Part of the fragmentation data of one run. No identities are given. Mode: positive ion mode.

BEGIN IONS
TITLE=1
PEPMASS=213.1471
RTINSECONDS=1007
89.060 10
95.088 5
107.085 7
111.035 11
111.096 6
111.111 7
113.016 6
121.073 5
126.067 5
127.032 9
129.047 38
130.966 4
131.029 17
145.042 56
146.045 5
147.015 4
149.171 7
161.138 5
167.069 7
171.096 4
177.166 8
179.102 8
189.905 5
195.130 100
197.111 32
197.767 4
END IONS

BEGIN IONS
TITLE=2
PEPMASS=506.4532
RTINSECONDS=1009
237.138 2
471.408 9
472.407 2
475.406 3
489.415 100
489.477 4
490.417 40
491.418 12
END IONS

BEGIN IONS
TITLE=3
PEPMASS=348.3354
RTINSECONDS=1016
71.088 10
85.099 3
95.016 5
109.099 7
111.132 4
123.118 9
125.129 9
127.069 4
137.136 9
139.151 4
141.101 3
151.094 3
153.088 4
161.100 3
168.141 6
179.001 3
179.105 4
184.852 3
193.118 4
198.064 4
205.028 4
213.874 3
215.164 3
221.227 7
239.238 86
240.241 17
265.260 4
277.249 3
290.145 8
296.204 7
312.186 3
313.274 100
314.278 41
330.299 4
330.322 6
331.288 25
END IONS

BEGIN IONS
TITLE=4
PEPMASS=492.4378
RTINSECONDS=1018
171.015 4
223.119 3
239.113 3
457.389 9
458.389 3
475.400 100
476.401 39
477.400 12
END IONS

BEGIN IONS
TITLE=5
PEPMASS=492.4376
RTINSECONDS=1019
171.014 4
223.119 4
239.114 3
457.388 11
458.388 3
475.400 100
476.402 40
477.402 14
END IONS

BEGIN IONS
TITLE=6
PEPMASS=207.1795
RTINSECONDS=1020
82.105 3
93.067 4
95.085 5
105.070 3
107.085 7
108.089 2
108.143 2
109.011 2
109.101 4
119.086 5
123.080 2
133.103 20
135.116 45
136.123 7
137.093 3
147.073 3
147.115 16
148.117 4
149.091 3
149.137 6
151.118 8
161.135 4
163.150 9
165.115 6
165.168 2
172.065 2
188.109 2
189.165 100
190.101 3
190.166 14
END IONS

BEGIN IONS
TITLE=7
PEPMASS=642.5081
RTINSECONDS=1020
139.076 5
149.060 5
165.057 3
167.069 3
181.050 3
185.082 4
193.050 9
211.061 29
212.065 3
213.077 100
214.079 6
229.072 89
230.075 10
231.083 3
253.072 15
309.133 9
323.186 3
325.201 10
341.196 28
342.198 6
343.205 7
383.208 6
453.317 6
454.329 2
455.334 21
456.339 2
565.446 4
END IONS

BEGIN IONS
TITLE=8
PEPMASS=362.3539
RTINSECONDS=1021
75.026 2
77.008 4
93.037 5
109.032 2
117.072 5
131.093 2
132.086 3
147.085 2
313.289 8
327.272 24
327.307 12
328.281 6
329.284 8
330.316 41
331.306 13
332.319 6
345.275 2
345.319 100
345.371 3
345.864 2
346.324 33
346.382 3
354.329 2
END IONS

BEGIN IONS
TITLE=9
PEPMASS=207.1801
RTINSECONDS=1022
83.063 5
85.070 6
93.069 5
95.083 10
106.075 4
107.084 13
107.104 4
109.102 4
111.117 5
119.086 5
121.119 4
124.092 7
133.104 21
134.119 4
135.119 54
136.118 10
137.094 8
143.108 4
144.068 5
146.982 4
147.116 22
149.078 3
149.103 4
149.134 13
150.131 5
151.111 5
162.076 4
163.150 6
164.114 4
165.117 9
166.137 4
167.076 5
174.141 4
189.162 100
190.164 17
198.145 4
END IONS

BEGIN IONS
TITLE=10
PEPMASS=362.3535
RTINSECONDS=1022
75.024 2
93.036 16
94.033 3
95.017 2
109.030 3
109.102 2
117.073 2
127.094 2
131.088 3
161.097 3
295.273 2
313.295 10
327.273 19
327.311 9
328.270 6
329.258 4
329.283 4
330.318 37
331.308 32
332.308 4
345.318 100
346.319 28
346.372 2
347.322 7
354.331 2
360.315 2
END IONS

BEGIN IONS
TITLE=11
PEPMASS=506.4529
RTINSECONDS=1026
237.133 4
471.403 8
472.407 3
475.408 4
489.415 100
490.416 38
490.481 2
491.417 12
END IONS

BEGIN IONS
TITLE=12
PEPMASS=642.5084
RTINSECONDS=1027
113.133 3
149.059 3
151.038 4
167.069 3
181.050 4
183.066 2
193.051 35
194.054 4
195.065 6
209.078 2
211.061 100
212.065 10
213.077 77
214.082 3
229.071 17
231.087 16
250.107 2
253.072 27
254.073 2
271.081 12
309.131 13
310.139 3
323.184 6
325.201 2
327.145 10
341.194 9
343.212 12
383.207 20
384.211 3
439.266 3
453.320 8
454.323 2
455.335 14
495.331 7
496.330 2
END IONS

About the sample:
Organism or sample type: Euphorbia horrida
Acquired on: Maxis II q-TOF
Preparation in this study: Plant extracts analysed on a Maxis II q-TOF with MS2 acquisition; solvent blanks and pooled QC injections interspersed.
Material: stem
Project: Various plant parts
Tags: Euphorbia, LC-MS
